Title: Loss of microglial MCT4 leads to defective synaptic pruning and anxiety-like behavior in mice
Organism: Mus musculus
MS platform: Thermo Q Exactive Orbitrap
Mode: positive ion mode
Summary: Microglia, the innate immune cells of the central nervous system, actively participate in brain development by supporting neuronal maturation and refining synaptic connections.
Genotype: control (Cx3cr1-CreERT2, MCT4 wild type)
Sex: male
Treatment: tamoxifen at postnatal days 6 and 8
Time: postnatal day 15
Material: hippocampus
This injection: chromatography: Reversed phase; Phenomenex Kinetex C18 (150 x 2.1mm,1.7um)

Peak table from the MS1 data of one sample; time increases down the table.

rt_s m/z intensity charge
178 530.325 6.5e3 1
178 778.568 5.6e3 -
178 209.154 5.3e3 -
178 90.177 4.9e3 -
178 84.945 3.4e3 -
178 85.169 2.9e3 -
178 272.259 2.8e3 -
178 335.241 2.7e3 -
178 78.503 2.6e3 -
178 81.729 2.3e3 -
178 146.981 3.9e5 -
178 105.042 3.2e5 -
178 153.139 1.0e5 -
178 79.990 4.0e4 -
178 74.071 3.7e4 -
178 122.925 3.4e4 -
178 90.977 1.9e4 -
178 290.847 5.6e3 -
178 124.923 5.0e3 -
178 206.886 4.9e3 -
178 132.003 4.9e3 -
178 81.988 4.9e3 -
178 101.068 3.6e3 -
178 101.074 3.4e3 -
178 84.911 3.0e3 -
178 302.215 2.9e3 -
179 170.097 3.8e5 -
179 369.352 9.8e4 1
179 798.542 4.1e4 1
179 103.955 2.3e4 -
179 73.029 2.2e4 -
179 86.097 1.9e4 -
179 770.511 1.9e4 -
179 258.900 9.3e3 -
179 849.561 5.6e3 1
179 190.912 5.4e3 -
179 789.526 4.9e3 -
179 824.557 4.4e3 -
179 763.511 4.1e3 -
179 84.731 4.0e3 -
179 342.861 2.9e3 -
179 866.529 2.4e3 -
179 284.331 2.3e3 -
179 156.042 5.6e3 -
179 88.112 4.1e3 -
180 74.071 3.7e4 -
180 334.311 3.1e3 -
180 110.522 5.7e3 -
181 144.982 7.3e5 -
181 146.981 3.0e5 -
181 749.532 4.0e4 -
181 772.528 1.1e4 -
181 464.316 8.4e3 -
181 788.523 6.7e3 -
181 256.264 5.1e3 -
181 837.525 5.0e3 -
181 87.399 4.2e3 -
181 81.617 3.7e3 -
181 83.168 3.4e3 -
181 527.297 3.1e3 -
181 86.059 2.7e3 -
181 85.505 2.6e3 -
181 87.836 2.6e3 -
181 366.374 5.8e4 1
181 612.406 2.6e3 -
182 284.295 3.9e4 1
182 101.067 3.2e3 -
183 296.295 1.0e4 -
183 84.044 2.6e4 -
183 328.321 1.7e4 -
183 384.348 1.6e4 1
183 381.316 3.3e3 -
183 406.330 3.2e3 -
184 338.342 1.1e4 1
184 179.093 4.8e3 -
184 84.058 1.7e4 -
184 106.951 1.2e4 -
184 124.923 7.2e3 -
184 523.360 6.3e3 -
184 290.269 5.6e3 -
184 102.068 5.4e3 -
184 664.458 4.1e3 -
184 83.168 3.8e3 -
184 84.731 3.7e3 -
184 774.600 2.8e3 -
184 85.505 2.8e3 -
184 132.033 2.4e3 -
184 130.087 2.4e3 -
184 78.503 2.3e3 -
185 110.020 6.2e4 -
185 407.756 4.6e3 -
185 101.074 4.3e3 -
185 104.107 1.1e5 -
185 114.066 9.7e4 -
185 252.175 2.7e3 -
186 73.029 2.2e4 -
186 310.311 7.1e3 -
186 153.139 1.3e5 -
186 74.071 8.3e4 -
186 748.529 7.8e4 -
